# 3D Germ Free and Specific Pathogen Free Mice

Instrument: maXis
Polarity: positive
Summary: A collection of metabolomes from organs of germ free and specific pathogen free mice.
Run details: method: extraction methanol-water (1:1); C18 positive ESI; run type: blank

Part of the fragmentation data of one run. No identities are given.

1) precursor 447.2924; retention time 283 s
447.2938 (100)
165.0950 (13)
286.9897 (12)
192.9805 (11)
251.9493 (11)
387.9479 (11)
360.3793 (11)
197.0445 (10)
328.9416 (10)
337.1874 (10)
404.8104 (10)
410.1311 (10)
311.1937 (9)
97.9940 (9)
324.8050 (9)
225.9509 (9)
343.1965 (9)
302.1294 (9)
345.8531 (8)
313.1957 (8)
290.8788 (8)
391.0786 (8)

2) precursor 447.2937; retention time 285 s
447.2919 (100)
311.1937 (14)
151.0649 (13)
340.9612 (12)
421.3050 (12)
367.0210 (11)
424.8786 (11)
210.8505 (11)
357.8930 (11)
136.9224 (10)
160.9202 (10)
317.1093 (10)
331.1448 (9)
217.0660 (9)
322.8733 (9)
134.0136 (9)
243.0215 (9)
264.9095 (9)
337.2056 (9)
281.0401 (8)
287.0065 (8)
313.2098 (8)

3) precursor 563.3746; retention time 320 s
563.3768 (100)
226.8693 (15)
347.8451 (14)
456.1355 (12)
453.0289 (12)
101.0579 (11)
561.4019 (11)
376.0020 (11)
447.2972 (11)
521.1232 (11)
232.8576 (11)
304.9556 (11)
317.1272 (11)
383.7974 (11)
505.2009 (11)
449.7980 (10)
280.0714 (10)
287.1684 (10)
419.1333 (10)
342.8654 (9)
467.0128 (9)
406.9773 (9)

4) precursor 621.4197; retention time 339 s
621.4207 (100)
151.1384 (18)
149.0634 (16)
537.9562 (15)
579.0452 (13)
556.0641 (13)
531.0489 (13)
278.8685 (13)
397.2513 (13)
179.0346 (12)
405.9754 (12)
393.9539 (12)
184.0726 (11)
322.0632 (11)
490.9693 (11)
320.9262 (11)
534.3660 (11)
266.1568 (11)
296.2535 (11)
619.4081 (10)
117.0887 (10)
410.9248 (10)

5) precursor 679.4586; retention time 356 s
679.4596 (100)
177.1431 (12)
292.9541 (11)
574.7052 (11)
262.0702 (10)
471.2321 (10)
615.9595 (10)
164.9317 (9)
612.9587 (9)
379.0146 (9)
599.7476 (9)
538.7079 (9)
524.2908 (9)
351.1785 (8)
455.0874 (8)
385.8836 (8)
500.8584 (8)
487.0219 (8)
582.1345 (8)
569.1479 (7)
228.9790 (7)
425.0345 (7)

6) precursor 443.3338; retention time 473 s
443.3313 (100)
176.0652 (14)
228.8675 (12)
192.8949 (11)
385.1768 (11)
123.8317 (10)
152.9742 (8)
345.2137 (8)
360.1868 (7)
299.1651 (7)
304.8546 (7)
441.6601 (7)
224.8943 (6)
422.2193 (5)

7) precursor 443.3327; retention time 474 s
443.3306 (100)
363.8741 (12)
381.1842 (11)
368.0953 (10)
311.2845 (9)
323.2302 (9)
315.1791 (9)
395.2206 (8)
136.9565 (8)
310.8603 (7)
134.9978 (7)
245.0366 (7)
400.2196 (7)
184.8903 (7)
332.2193 (6)
345.2356 (6)
339.8605 (6)
390.3355 (6)
390.1902 (6)
387.1922 (5)
355.2276 (5)
343.2108 (5)

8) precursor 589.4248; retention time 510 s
589.4276 (100)
96.9245 (12)
194.1059 (12)
140.1198 (11)
430.9641 (11)
99.0832 (11)
149.1360 (11)
510.3424 (11)
184.9796 (11)
314.1602 (10)
457.6518 (10)
373.1546 (9)
290.8990 (9)
145.0688 (9)
353.2747 (9)
467.1196 (9)
135.0048 (9)
232.9149 (9)
587.4114 (9)
161.0537 (9)
178.0940 (9)
195.1459 (8)

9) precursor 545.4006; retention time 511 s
545.4037 (100)
429.0229 (17)
219.1189 (14)
320.1359 (13)
142.9388 (13)
184.8937 (12)
287.0773 (11)
143.0862 (10)
395.3278 (10)
311.1411 (10)
338.9820 (10)
304.8235 (10)
526.2449 (9)
397.3382 (9)
148.9832 (8)
300.9351 (8)
371.1626 (8)
425.2761 (8)
85.0644 (7)
232.8877 (7)
308.8312 (7)
412.2029 (7)

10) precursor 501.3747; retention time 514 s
501.3762 (100)
176.1153 (18)
262.1053 (16)
181.0455 (15)
208.9726 (15)
177.0001 (13)
361.7503 (13)
337.1032 (13)
184.8850 (12)
338.2173 (12)
239.1141 (12)
197.0806 (11)
350.9249 (11)
499.3798 (10)
217.0639 (10)
230.0418 (10)
333.2021 (10)
294.7871 (10)
162.9057 (9)
216.0488 (9)
296.2942 (9)
423.2778 (9)

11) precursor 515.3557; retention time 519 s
515.3559 (100)
503.2184 (14)
180.9866 (12)
204.0138 (12)
260.8067 (12)
256.2585 (11)
267.1789 (11)
253.9693 (11)
300.1525 (10)
371.1659 (10)
457.3159 (10)
183.1054 (10)
284.2639 (9)
290.9498 (9)
102.0413 (8)
513.4126 (8)
430.9806 (8)
304.3168 (7)
376.4218 (6)
480.3151 (6)
251.0632 (6)
459.3117 (6)

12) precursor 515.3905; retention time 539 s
515.3930 (100)
237.0473 (16)
459.8966 (13)
140.0637 (13)
175.0357 (12)
231.0232 (11)
513.3253 (10)
132.1106 (10)
256.2623 (10)
473.2586 (10)
157.0481 (10)
262.0125 (9)
499.3741 (9)
510.7928 (9)
510.0518 (9)
426.9263 (8)
513.6046 (8)
389.3083 (8)
474.9856 (8)
512.6140 (8)
283.2644 (8)
315.2011 (8)

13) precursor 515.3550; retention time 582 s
515.3584 (100)
256.2635 (40)
513.4129 (20)
278.2250 (17)
283.2509 (14)
133.0857 (14)
512.2493 (14)
513.5233 (14)
435.2673 (14)
455.0199 (13)
93.9728 (12)
512.5108 (12)
183.1434 (12)
221.0448 (11)
453.3804 (11)
149.0878 (11)
283.2843 (11)
330.2484 (11)
309.8385 (11)
459.2914 (11)
418.7308 (10)
496.5085 (10)

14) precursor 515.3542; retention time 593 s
515.3596 (100)
513.3715 (20)
437.0070 (19)
123.1184 (18)
125.0915 (18)
453.7828 (18)
411.2678 (16)
184.0674 (16)
186.9345 (15)
219.0986 (15)
426.7990 (15)
471.3492 (15)
303.8149 (14)
415.2846 (14)
415.0740 (13)
354.8615 (13)
470.3084 (13)
320.1080 (12)
417.3004 (12)
115.0756 (12)
497.2442 (11)
190.8988 (11)

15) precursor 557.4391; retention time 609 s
557.4416 (100)
284.8108 (20)
161.0136 (14)
299.2513 (14)
485.6542 (14)
418.3767 (12)
554.8769 (12)
271.1253 (12)
194.0093 (11)
162.9135 (11)
177.1140 (11)
371.1801 (11)
240.8882 (11)
471.3357 (11)
482.2913 (11)
491.4098 (11)
229.1204 (11)
536.3575 (11)
555.3749 (11)
151.1017 (10)
515.3083 (10)
215.1763 (10)

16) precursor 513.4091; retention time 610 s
513.4095 (100)
190.9041 (12)
135.0081 (12)
209.0820 (11)
289.7950 (10)
181.9615 (10)
331.1770 (10)
228.2275 (9)
261.1184 (9)
316.0023 (9)
332.2125 (9)
454.4683 (9)
283.1335 (9)
426.8025 (9)
162.9032 (8)
469.3179 (8)
375.7090 (8)
427.8503 (8)
119.0868 (7)
444.8200 (7)
473.7899 (7)
291.7950 (7)

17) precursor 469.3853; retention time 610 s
469.3882 (100)
210.9256 (16)
184.8960 (15)
162.0493 (15)
186.9016 (13)
105.0655 (13)
82.9491 (12)
134.0987 (12)
151.0234 (11)
281.7905 (11)
410.3284 (11)
161.0993 (11)
329.2084 (10)
263.2363 (10)
270.2552 (10)
386.9502 (9)
160.9177 (9)
302.8208 (9)
190.9123 (9)
423.9409 (9)
317.3182 (8)
467.8119 (8)

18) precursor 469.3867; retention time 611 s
469.3845 (100)
439.2071 (10)
402.3505 (9)
128.9536 (8)
135.0003 (8)
329.1629 (7)
413.2529 (7)
467.3319 (7)
86.0960 (7)
123.0455 (6)
242.2815 (6)
184.9771 (6)
302.8139 (6)
425.2999 (6)
383.1704 (5)
465.5703 (5)
399.2027 (5)
284.8084 (5)
387.2005 (5)
254.2452 (4)
255.2827 (4)
371.1608 (4)

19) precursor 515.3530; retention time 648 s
515.3514 (100)
513.4024 (20)
408.7915 (15)
88.0846 (11)
293.0492 (11)
271.1251 (10)
280.8635 (10)
291.0415 (10)
456.2455 (10)
175.1038 (10)
174.9749 (10)
288.1324 (10)
179.1355 (10)
253.0358 (10)
473.2621 (9)
139.9364 (9)
274.2797 (9)
379.1227 (9)
393.0387 (9)
266.1047 (9)
336.8097 (9)
369.1910 (9)

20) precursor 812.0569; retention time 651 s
258.1613 (100)
200.1228 (95)
203.1277 (90)
87.0458 (86)
476.2868 (65)
229.1394 (63)
288.1839 (54)
647.4898 (48)
261.1729 (48)
725.0233 (47)
186.1257 (46)
316.7122 (46)
280.7780 (42)
250.1987 (42)
432.8577 (42)
157.1230 (41)
513.4160 (41)
390.7968 (40)
215.1447 (39)
204.1316 (39)
254.8263 (38)
602.0734 (37)

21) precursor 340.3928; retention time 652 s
340.3917 (100)
132.9916 (13)
296.2981 (9)
295.1904 (7)
297.2945 (6)
111.0806 (4)

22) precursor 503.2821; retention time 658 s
503.2840 (100)
457.2783 (28)
184.8887 (21)
168.0737 (19)
501.3798 (18)
501.4367 (15)
399.2439 (15)
262.9138 (14)
346.2044 (13)
456.7766 (12)
282.1309 (11)
349.0805 (11)
126.9748 (11)
385.1029 (11)
420.2774 (10)
176.0705 (10)
184.9230 (10)
283.2573 (10)
375.7822 (10)
194.9767 (10)
367.1620 (9)
400.2440 (9)

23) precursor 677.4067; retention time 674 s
677.4067 (100)
176.0703 (29)
226.9540 (26)
675.4482 (19)
284.9757 (18)
607.3795 (16)
102.0292 (16)
87.0855 (15)
463.8127 (15)
243.8555 (15)
508.9913 (14)
203.1259 (14)
344.2206 (14)
307.9999 (13)
639.8466 (13)
117.0949 (12)
503.3295 (12)
631.4319 (12)
245.8431 (12)
341.0121 (12)
400.9953 (12)
225.1147 (12)

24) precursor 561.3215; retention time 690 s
559.5161 (100)
561.3245 (92)
559.3813 (83)
559.6168 (32)
515.3305 (31)
365.0817 (25)
497.2483 (22)
514.4424 (21)
90.9793 (21)
457.0148 (21)
359.0149 (20)
559.5760 (20)
158.9666 (19)
289.0647 (19)
242.8451 (18)
176.0650 (18)
457.2868 (18)
135.0050 (17)
432.9975 (17)
213.7499 (17)
228.8858 (17)
238.9116 (16)

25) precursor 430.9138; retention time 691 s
429.2841 (100)
158.9638 (53)
226.9497 (46)
428.3050 (35)
90.9745 (26)
245.0715 (20)
184.8963 (17)
374.2737 (17)
185.1937 (16)
206.9006 (16)
226.9923 (16)
371.1576 (16)
178.0228 (15)
429.2392 (15)
135.0028 (14)
148.0097 (14)
362.9998 (13)
369.1306 (13)
183.0655 (13)
302.9770 (13)
362.9733 (13)
196.8607 (13)

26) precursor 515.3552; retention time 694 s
515.3506 (100)
176.0680 (17)
244.8504 (16)
513.3204 (16)
184.8911 (15)
512.5281 (14)
252.8748 (14)
353.2417 (14)
226.9502 (14)
470.3136 (13)
173.0556 (13)
363.7839 (13)
153.0555 (12)
381.7971 (12)
415.8024 (12)
310.8119 (12)
513.4156 (12)
180.0121 (11)
205.0119 (11)
339.0958 (11)
490.8329 (11)
194.0177 (11)

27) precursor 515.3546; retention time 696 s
515.3526 (100)
469.3080 (23)
242.8468 (18)
513.4160 (15)
303.1982 (14)
408.4624 (14)
363.8218 (14)
512.8161 (14)
176.0561 (13)
125.0803 (13)
262.9173 (12)
363.4124 (12)
125.0959 (12)
280.9937 (12)
285.8260 (12)
127.8590 (11)
408.7812 (11)
158.9619 (11)
327.2783 (11)
256.2580 (11)
286.9866 (10)
451.1228 (10)

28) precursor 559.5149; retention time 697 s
559.5150 (100)
409.2897 (14)
115.0732 (13)
133.9766 (12)
521.7941 (12)
337.9832 (12)
516.3278 (12)
193.0190 (12)
328.8511 (12)
352.7965 (12)
492.9967 (12)
225.0164 (11)
273.2007 (11)
90.9772 (11)
269.9217 (11)
294.1014 (11)
420.8803 (11)
479.2961 (11)
284.8215 (11)
352.8995 (10)
422.9137 (10)
515.0278 (10)

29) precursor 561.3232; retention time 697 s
559.5174 (100)
559.3792 (51)
561.3228 (47)
495.2945 (12)
176.0150 (11)
493.0011 (10)
168.9276 (10)
226.9425 (10)
202.9504 (9)
516.3168 (9)
282.2809 (8)
297.1912 (8)
113.0585 (8)
150.8401 (8)
157.0078 (8)
371.1719 (8)
510.3333 (8)
458.2940 (7)
542.6174 (7)
156.9854 (7)
90.9867 (7)
267.0684 (7)

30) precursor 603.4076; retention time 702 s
603.4123 (100)
601.5259 (21)
281.9981 (21)
328.9749 (15)
600.3478 (14)
306.0193 (14)
469.1339 (14)
267.1214 (13)
184.9802 (13)
351.7345 (13)
313.2071 (13)
215.1447 (12)
117.0903 (12)
423.2587 (12)
402.2040 (12)
255.1564 (11)
216.9209 (11)
218.9181 (11)
227.9609 (11)
233.0310 (11)
446.2015 (11)
90.9795 (11)

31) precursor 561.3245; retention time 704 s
561.3248 (100)
559.3783 (83)
559.5185 (72)
515.3184 (42)
515.3635 (15)
457.2655 (15)
183.0656 (14)
226.9457 (14)
299.0112 (14)
355.1764 (14)
559.3024 (14)
231.0929 (13)
337.1115 (13)
107.9645 (13)
114.0672 (13)
132.9849 (13)
147.0681 (13)
90.9777 (12)
254.9754 (12)
349.8989 (12)
532.2094 (12)
236.9221 (12)

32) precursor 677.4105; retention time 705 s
677.4136 (100)
226.9535 (22)
177.0694 (18)
162.0750 (17)
172.9858 (16)
244.8446 (15)
232.9824 (14)
565.3804 (14)
340.1513 (14)
226.8847 (14)
240.8917 (14)
278.1822 (14)
346.0536 (14)
198.8600 (13)
82.9457 (13)
206.8722 (13)
323.9680 (13)
652.9690 (13)
158.9647 (12)
393.8756 (12)
270.9688 (11)
279.0847 (11)

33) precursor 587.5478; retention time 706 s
587.5485 (100)
80.9465 (18)
216.9181 (18)
181.9485 (12)
283.2746 (11)
184.9775 (11)
158.9637 (10)
239.9116 (10)
282.9134 (10)
585.3510 (10)
222.8694 (10)
90.9775 (10)
528.4053 (10)
313.9251 (9)
317.2020 (9)
545.3453 (9)
162.0547 (9)
370.1857 (9)
190.9017 (9)
530.3537 (9)
298.0015 (9)
380.9410 (9)

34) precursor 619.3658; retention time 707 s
619.3636 (100)
573.3675 (29)
515.3139 (20)
218.9135 (19)
617.5828 (19)
617.4320 (16)
174.0143 (16)
383.0158 (16)
294.9519 (15)
80.9465 (15)
243.9341 (15)
481.3105 (13)
184.8894 (13)
276.9834 (13)
587.8523 (13)
616.5889 (13)
285.8298 (12)
388.8029 (12)
419.0039 (12)
253.1346 (12)
230.9086 (11)
396.9431 (11)

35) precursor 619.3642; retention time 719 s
619.3639 (100)
617.4007 (25)
227.0009 (17)
481.2831 (17)
582.8683 (16)
258.9099 (14)
616.3639 (14)
563.3956 (14)
369.7834 (14)
282.9027 (13)
238.1715 (12)
617.4649 (12)
122.9375 (12)
515.8362 (12)
596.3737 (12)
332.9484 (12)
341.2182 (12)
117.0951 (12)
261.1216 (12)
134.0182 (11)
186.1333 (11)
605.6474 (11)

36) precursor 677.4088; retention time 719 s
677.4113 (100)
663.4425 (26)
357.1526 (21)
331.9879 (19)
342.8395 (18)
222.9698 (18)
611.8811 (18)
120.9881 (18)
471.3484 (17)
200.9450 (17)
653.4298 (16)
642.0619 (16)
175.9545 (15)
235.2478 (15)
406.3317 (15)
607.3887 (15)
135.0030 (14)
268.8193 (14)
278.0656 (14)
299.1996 (14)
194.0341 (14)
563.9714 (14)

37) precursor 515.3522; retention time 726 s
515.3531 (100)
513.4106 (18)
485.0663 (15)
226.9509 (15)
248.8945 (14)
322.7585 (13)
382.2404 (13)
133.0922 (13)
140.9681 (13)
233.0755 (13)
246.0395 (13)
180.9142 (12)
253.1717 (12)
310.8287 (12)
243.9393 (12)
134.0134 (11)
471.8182 (11)
216.9319 (10)
162.0491 (10)
266.9773 (10)
398.9956 (10)
477.3047 (10)

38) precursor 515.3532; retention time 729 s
515.3522 (100)
82.9564 (26)
132.9893 (24)
210.9517 (24)
256.2939 (20)
135.0027 (20)
219.0690 (20)
286.8081 (19)
90.9798 (19)
280.8671 (19)
451.0299 (18)
348.1492 (18)
133.8388 (17)
353.2379 (17)
216.9177 (17)
489.8336 (17)
256.9021 (16)
176.0638 (16)
336.7935 (16)
473.2712 (16)
257.2686 (16)
333.7725 (15)

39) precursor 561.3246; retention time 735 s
561.3215 (100)
559.5160 (65)
559.3801 (39)
516.3224 (17)
515.3123 (15)
432.4801 (12)
140.0446 (12)
252.9915 (12)
559.6129 (12)
357.1524 (11)
201.9578 (11)
355.1080 (10)
158.9617 (10)
489.3009 (9)
527.3443 (9)
90.9735 (9)
284.0405 (9)
458.2773 (9)
515.2447 (9)
184.8878 (8)
176.0652 (8)
355.1829 (8)

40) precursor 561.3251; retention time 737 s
561.3246 (100)
559.5189 (77)
559.3807 (47)
158.9649 (19)
364.7244 (14)
218.9306 (13)
226.9553 (13)
507.8489 (12)
515.3156 (12)
238.9113 (12)
537.3657 (12)
299.0070 (12)
281.3000 (11)
348.1006 (11)
357.1412 (11)
266.7276 (11)
412.3198 (11)
214.8147 (10)
355.0331 (10)
357.2013 (10)
536.3386 (10)
358.9919 (10)

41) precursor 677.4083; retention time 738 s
677.4052 (100)
468.9432 (16)
162.0569 (14)
619.1948 (13)
177.1351 (13)
259.9344 (13)
206.1404 (13)
241.7773 (12)
313.2695 (11)
230.0750 (11)
299.1445 (11)
107.9704 (10)
270.9648 (10)
128.9513 (10)
289.1286 (10)
344.8667 (10)
200.9562 (10)
472.9507 (9)
633.3973 (9)
475.2967 (9)
262.1665 (9)
388.8489 (9)

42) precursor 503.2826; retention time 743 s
503.2862 (100)
457.2795 (30)
163.0027 (27)
501.3147 (18)
268.9795 (18)
284.8123 (17)
95.1132 (17)
216.0581 (16)
302.8041 (16)
196.9807 (16)
501.3474 (16)
400.2351 (16)
173.0166 (15)
135.0075 (14)
233.9056 (14)
148.9374 (14)
308.2104 (14)
311.1312 (13)
353.2271 (13)
132.9918 (13)
164.0218 (13)
368.9933 (13)

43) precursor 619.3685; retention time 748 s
619.3668 (100)
218.9240 (22)
617.3943 (21)
616.5853 (17)
162.9974 (16)
90.9737 (15)
165.0876 (13)
360.2177 (13)
197.1090 (13)
323.9539 (13)
509.0960 (13)
207.1180 (12)
430.9362 (12)
493.0024 (12)
242.2881 (12)
216.9178 (12)
467.0348 (12)
415.0052 (11)
158.9997 (11)
377.1829 (11)
60.9665 (11)
369.1917 (11)

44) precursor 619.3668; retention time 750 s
619.3649 (100)
115.0759 (24)
226.9506 (16)
617.3401 (16)
616.5781 (15)
128.9542 (14)
392.2172 (14)
321.1339 (14)
158.9618 (13)
162.0526 (13)
157.1232 (13)
244.0494 (13)
617.5515 (13)
148.9814 (12)
409.1552 (12)
528.9045 (12)
185.1644 (12)
562.8130 (12)
616.5392 (12)
177.0724 (12)
342.7599 (12)
378.8999 (12)

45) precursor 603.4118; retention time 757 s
603.4078 (100)
135.0008 (21)
559.5165 (15)
226.9532 (14)
242.9357 (14)
122.0249 (13)
465.3747 (12)
560.9845 (12)
128.9541 (12)
134.0210 (12)
296.8979 (12)
441.3319 (12)
133.0906 (11)
601.4699 (11)
535.3975 (11)
298.9738 (11)
163.0002 (10)
177.0723 (10)
326.3090 (10)
404.9719 (10)
563.0109 (10)
336.8128 (10)

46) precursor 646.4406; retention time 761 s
216.9208 (100)
226.9486 (47)
157.0974 (44)
217.0725 (43)
229.1440 (42)
117.0971 (40)
262.1727 (40)
186.9013 (39)
217.9197 (39)
218.9143 (39)
274.8987 (39)
320.1960 (39)
380.2532 (39)
287.1880 (38)
233.2000 (37)
378.8707 (36)
159.9782 (35)
293.7076 (35)
291.2129 (35)
511.0362 (35)
587.5271 (33)
226.9766 (33)

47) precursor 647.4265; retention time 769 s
647.4351 (100)
200.1213 (66)
218.9190 (56)
203.1283 (54)
377.0397 (48)
380.2385 (43)
216.9227 (40)
244.1595 (40)
155.1059 (37)
330.8373 (35)
115.0762 (35)
155.9761 (34)
259.9699 (34)
302.2021 (34)
482.5402 (33)
87.0430 (33)
97.0597 (33)
150.9332 (33)
282.3148 (33)
545.8599 (32)
327.9439 (32)
438.2916 (32)

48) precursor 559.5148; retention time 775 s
559.5172 (100)
158.9638 (58)
90.9734 (22)
216.9200 (15)
135.0070 (14)
114.1092 (13)
173.0605 (13)
311.1583 (13)
515.3249 (13)
557.3780 (13)
264.9027 (12)
351.8226 (12)
225.1207 (12)
330.8366 (12)
352.8039 (11)
515.3751 (11)
271.9929 (11)
460.0104 (11)
120.9857 (11)
108.0550 (11)
132.9890 (11)
226.9257 (11)

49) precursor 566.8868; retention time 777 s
226.9500 (100)
299.3073 (27)
158.9644 (22)
294.9352 (18)
565.0198 (18)
90.9747 (17)
311.2989 (17)
333.9756 (16)
371.1761 (15)
234.0237 (15)
530.0961 (15)
226.8033 (15)
385.1496 (15)
228.9247 (14)
566.8878 (14)
146.9955 (14)
157.1151 (13)
528.2624 (13)
356.8746 (13)
162.0469 (13)
431.8603 (12)
501.3743 (12)

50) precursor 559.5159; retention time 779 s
559.5176 (100)
90.9795 (23)
226.9541 (21)
218.9181 (17)
158.9617 (16)
154.9721 (13)
382.3110 (12)
135.0023 (12)
457.2907 (12)
202.0398 (12)
299.1411 (12)
540.3652 (12)
212.0935 (12)
297.2018 (12)
356.9310 (12)
178.9813 (11)
340.0588 (11)
357.1338 (11)
200.9929 (11)
227.9543 (10)
343.8450 (10)
371.2488 (10)

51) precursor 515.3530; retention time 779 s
515.3539 (100)
256.2617 (42)
469.3361 (31)
105.0369 (30)
123.1160 (29)
216.9234 (27)
181.9507 (25)
182.9630 (24)
276.8768 (23)
240.9683 (22)
381.8136 (22)
145.9345 (22)
151.0845 (21)
346.2784 (21)
360.9607 (21)
445.2267 (21)
498.4099 (21)
208.8894 (20)
95.0123 (20)
221.1214 (20)
336.7933 (20)
378.9525 (20)

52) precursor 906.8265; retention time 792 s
362.9254 (100)
226.9492 (81)
430.9160 (77)
566.8815 (50)
498.8992 (25)
702.8635 (23)
158.9625 (18)
567.8964 (18)
227.9508 (16)
294.9359 (16)
472.9109 (16)
495.9887 (14)
499.8999 (13)
634.8743 (13)
431.9182 (12)
437.1840 (12)
810.2769 (12)
639.7958 (12)
495.9356 (11)
242.9254 (11)
647.1628 (11)
650.7836 (11)

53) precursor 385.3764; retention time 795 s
324.3243 (100)
136.0459 (13)
163.0931 (12)
341.1907 (12)
184.8873 (12)
317.2039 (11)
260.8575 (11)
325.3356 (10)
204.9912 (9)
311.2594 (7)
324.7288 (6)
326.3283 (6)
111.1221 (5)
